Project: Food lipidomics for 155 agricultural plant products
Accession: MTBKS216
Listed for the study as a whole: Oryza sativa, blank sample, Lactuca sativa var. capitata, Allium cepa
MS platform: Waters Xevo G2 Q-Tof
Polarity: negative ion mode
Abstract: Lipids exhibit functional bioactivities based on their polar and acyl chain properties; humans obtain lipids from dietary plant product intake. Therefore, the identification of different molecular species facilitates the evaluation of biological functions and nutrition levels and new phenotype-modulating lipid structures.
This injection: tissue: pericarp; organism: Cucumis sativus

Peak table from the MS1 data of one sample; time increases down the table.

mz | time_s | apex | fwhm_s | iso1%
136.053 | 716 | 2.8e2 | 3 | -
320.718 | 717 | 4.0e2 | 7 | -
197.803 | 717 | 3.6e2 | 2 | -
732.454 | 717 | 3.8e2 | 2 | 38
157.933 | 718 | 2.4e2 | 2 | -
322.717 | 718 | 5.0e2 | 2 | -
243.900 | 718 | 2.7e2 | 2 | -
699.508 | 718 | 2.2e2 | 2 | -
672.476 | 718 | 6.0e2 | 2 | -
952.512 | 718 | 4.0e2 | 2 | -
219.841 | 718 | 2.9e2 | 2 | -
937.544 | 718 | 5.8e2 | 1 | -
951.524 | 718 | 3.1e2 | 2 | -
697.477 | 718 | 2.9e2 | 3 | -
106.043 | 719 | 2.0e2 | 3 | -
692.442 | 719 | 2.7e2 | 3 | -
255.822 | 719 | 2.2e2 | 2 | -
694.458 | 719 | 5.8e2 | 3 | -
756.446 | 719 | 5.0e2 | 2 | -
322.717 | 720 | 4.1e2 | 1 | -
324.714 | 720 | 3.3e2 | 1 | -
146.963 | 720 | 4.0e2 | 3 | -
670.462 | 720 | 4.8e2 | 5 | -
195.810 | 720 | 3.3e2 | 1 | -
754.431 | 720 | 2.5e2 | 3 | -
756.460 | 721 | 3.5e2 | 3 | -
792.435 | 721 | 2.1e2 | 2 | -
142.886 | 721 | 3.0e2 | 5 | -
139.012 | 721 | 2.0e2 | 1 | -
673.472 | 722 | 2.8e2 | 2 | -
732.443 | 722 | 3.0e2 | 2 | -
430.632 | 722 | 1.9e2 | 4 | -
158.978 | 723 | 7.0e2 | 2 | -
134.038 | 723 | 3.9e2 | 3 | -
199.808 | 723 | 3.3e2 | 2 | -
127.053 | 723 | 3.2e2 | 2 | -
322.713 | 723 | 2.9e2 | 2 | -
695.466 | 723 | 6.7e2 | 2 | -
754.434 | 723 | 2.7e2 | 4 | -
124.054 | 723 | 2.6e2 | 1 | -
756.457 | 723 | 4.1e2 | 2 | -
148.052 | 723 | 2.4e2 | 6 | -
696.468 | 724 | 4.7e2 | 4 | -
137.032 | 724 | 3.6e2 | 2 | -
937.537 | 724 | 3.0e2 | 3 | -
187.940 | 724 | 2.6e2 | 3 | -
320.720 | 724 | 3.6e2 | 3 | -
142.884 | 724 | 2.8e2 | 2 | -
692.443 | 724 | 3.8e2 | 1 | -
123.057 | 725 | 3.0e2 | 2 | -
755.444 | 725 | 2.1e2 | 2 | -
136.052 | 725 | 1.9e2 | 2 | -
691.438 | 725 | 7.3e2 | 3 | -
243.896 | 725 | 2.3e2 | 2 | -
299.204 | 726 | 4.0e2 | 3 | -
697.480 | 726 | 4.0e2 | 3 | -
106.041 | 726 | 2.9e2 | 2 | -
144.884 | 726 | 5.8e2 | 2 | -
197.810 | 726 | 5.7e2 | 3 | -
159.982 | 726 | 3.2e2 | 2 | -
694.457 | 726 | 6.7e2 | 4 | -
695.474 | 726 | 5.3e2 | 2 | -
144.881 | 726 | 3.9e2 | 2 | -
756.443 | 727 | 3.1e2 | 3 | -
130.040 | 727 | 2.0e2 | 3 | -
180.855 | 727 | 2.2e2 | 2 | -
754.427 | 727 | 3.5e2 | 3 | -
692.431 | 727 | 5.0e2 | 2 | -
195.810 | 728 | 4.1e2 | 1 | -
734.467 | 728 | 3.5e2 | 3 | -
150.065 | 728 | 3.1e2 | 2 | -
691.447 | 728 | 6.2e2 | 3 | -
756.450 | 728 | 5.0e2 | 5 | -
672.475 | 728 | 4.9e2 | 11 | -
124.052 | 728 | 2.7e2 | 3 | -
696.476 | 728 | 2.6e2 | 2 | -
159.977 | 729 | 1.9e2 | 1 | -
195.815 | 729 | 5.9e2 | 2 | -
691.436 | 729 | 5.1e2 | 3 | -
430.626 | 729 | 4.3e2 | 1 | -
697.476 | 729 | 2.4e2 | 2 | -
673.472 | 729 | 2.0e2 | 2 | -
255.824 | 729 | 2.1e2 | 5 | -
322.721 | 730 | 4.0e2 | 2 | -
761.449 | 730 | 2.1e2 | 1 | -
134.039 | 730 | 2.0e2 | 1 | -
187.940 | 730 | 2.2e2 | 2 | -
732.439 | 730 | 1.9e2 | 2 | -
754.423 | 730 | 2.8e2 | 5 | -
146.968 | 730 | 2.7e2 | 3 | -
243.897 | 730 | 2.6e2 | 2 | -
197.810 | 731 | 3.8e2 | 2 | -
248.924 | 731 | 3.0e2 | 1 | -
324.715 | 731 | 3.1e2 | 2 | -
199.803 | 731 | 2.4e2 | 2 | -
106.040 | 731 | 2.2e2 | 4 | -
137.036 | 732 | 2.6e2 | 4 | -
320.721 | 732 | 3.6e2 | 4 | -
146.879 | 733 | 2.0e2 | 1 | -
758.476 | 733 | 4.8e2 | 1 | -
144.881 | 733 | 3.9e2 | 2 | -
106.044 | 733 | 2.5e2 | 2 | -
187.943 | 733 | 2.9e2 | 4 | -
123.056 | 733 | 2.8e2 | 4 | -
138.023 | 733 | 1.9e2 | 2 | -
299.204 | 734 | 3.8e2 | 2 | -
758.451 | 734 | 2.0e2 | 3 | -
778.447 | 734 | 1.9e2 | 1 | -
692.431 | 734 | 2.8e2 | 3 | -
673.479 | 734 | 2.9e2 | 2 | -
124.053 | 734 | 2.1e2 | 2 | -
729.424 | 734 | 2.0e2 | 2 | -
754.437 | 735 | 3.3e2 | 3 | -
181.936 | 735 | 2.8e2 | 1 | -
136.058 | 735 | 2.2e2 | 3 | -
672.471 | 736 | 4.8e2 | 3 | -
146.966 | 736 | 3.6e2 | 6 | -
697.487 | 736 | 3.0e2 | 2 | -
696.473 | 736 | 4.3e2 | 3 | -
199.806 | 737 | 3.6e2 | 1 | -
691.439 | 737 | 5.0e2 | 3 | -
123.054 | 737 | 2.7e2 | 2 | -
142.881 | 737 | 2.7e2 | 2 | -
322.717 | 737 | 4.6e2 | 6 | -
109.039 | 738 | 6.1e2 | 1 | -
780.444 | 738 | 1.9e2 | 2 | -
134.036 | 738 | 2.8e2 | 3 | -
129.021 | 739 | 2.0e2 | 2 | -
672.465 | 739 | 4.0e2 | 4 | -
219.843 | 739 | 3.0e2 | 2 | -
168.992 | 739 | 1.9e2 | 4 | -
106.041 | 739 | 2.3e2 | 5 | -
187.946 | 739 | 1.9e2 | 3 | -
195.811 | 740 | 5.0e2 | 2 | -
120.018 | 740 | 3.1e2 | 1 | -
124.051 | 740 | 2.3e2 | 1 | -
778.418 | 740 | 2.0e2 | 3 | -
320.719 | 740 | 4.6e2 | 8 | -
221.845 | 740 | 2.5e2 | 4 | -
699.515 | 740 | 2.3e2 | 5 | -
733.445 | 740 | 2.1e2 | 3 | -
142.884 | 740 | 3.2e2 | 3 | -
696.474 | 741 | 4.1e2 | 3 | -
144.884 | 741 | 3.0e2 | 6 | -
146.968 | 742 | 4.7e2 | 5 | -
197.806 | 742 | 4.0e2 | 4 | -
670.457 | 742 | 5.2e2 | 2 | -
180.861 | 742 | 3.3e2 | 2 | -
692.439 | 743 | 2.8e2 | 5 | -
199.807 | 743 | 3.4e2 | 2 | -
778.429 | 743 | 2.6e2 | 2 | -
756.451 | 743 | 3.8e2 | 3 | -
318.722 | 743 | 2.3e2 | 3 | -
219.848 | 743 | 2.1e2 | 2 | -
694.453 | 744 | 5.1e2 | 13 | -
754.422 | 744 | 4.8e2 | 2 | -
672.466 | 744 | 5.1e2 | 2 | -
732.459 | 744 | 2.2e2 | 2 | -
759.457 | 744 | 2.3e2 | 2 | -
195.812 | 745 | 3.8e2 | 5 | -
159.974 | 745 | 2.6e2 | 2 | -
324.709 | 745 | 2.3e2 | 3 | -
756.443 | 745 | 4.4e2 | 3 | -
197.804 | 745 | 3.3e2 | 3 | -
182.838 | 745 | 2.0e2 | 2 | -
107.027 | 746 | 2.6e2 | 2 | -
137.027 | 746 | 2.1e2 | 1 | -
322.715 | 746 | 3.8e2 | 6 | -
138.023 | 746 | 2.3e2 | 1 | -
197.809 | 746 | 4.5e2 | 5 | -
320.722 | 747 | 3.2e2 | 4 | -
142.883 | 747 | 3.3e2 | 1 | -
696.460 | 747 | 3.2e2 | 3 | -
754.429 | 747 | 2.4e2 | 2 | -
177.861 | 748 | 2.9e2 | 2 | -
134.034 | 748 | 2.1e2 | 2 | -
106.045 | 748 | 2.2e2 | 4 | -
146.969 | 748 | 4.6e2 | 3 | -
778.431 | 748 | 2.7e2 | 2 | -
123.056 | 749 | 3.9e2 | 2 | -
199.807 | 749 | 2.3e2 | 2 | -
148.055 | 749 | 2.3e2 | 3 | -
160.890 | 749 | 2.0e2 | 3 | -
137.037 | 749 | 2.0e2 | 2 | -
755.437 | 749 | 2.1e2 | 3 | -
670.462 | 749 | 5.5e2 | 5 | -
133.040 | 749 | 2.4e2 | 2 | -
127.051 | 749 | 2.7e2 | 2 | -
121.044 | 750 | 2.9e2 | 1 | -
136.053 | 750 | 2.2e2 | 4 | -
322.714 | 750 | 5.6e2 | 1 | -
320.716 | 750 | 4.2e2 | 5 | -
144.885 | 750 | 3.1e2 | 3 | -
691.443 | 751 | 5.3e2 | 3 | -
757.459 | 751 | 2.9e2 | 3 | -
754.423 | 751 | 5.3e2 | 1 | -
672.476 | 751 | 4.9e2 | 5 | 27
299.199 | 751 | 4.4e2 | 3 | -
219.847 | 751 | 3.0e2 | 2 | -
197.816 | 751 | 2.7e2 | 2 | -
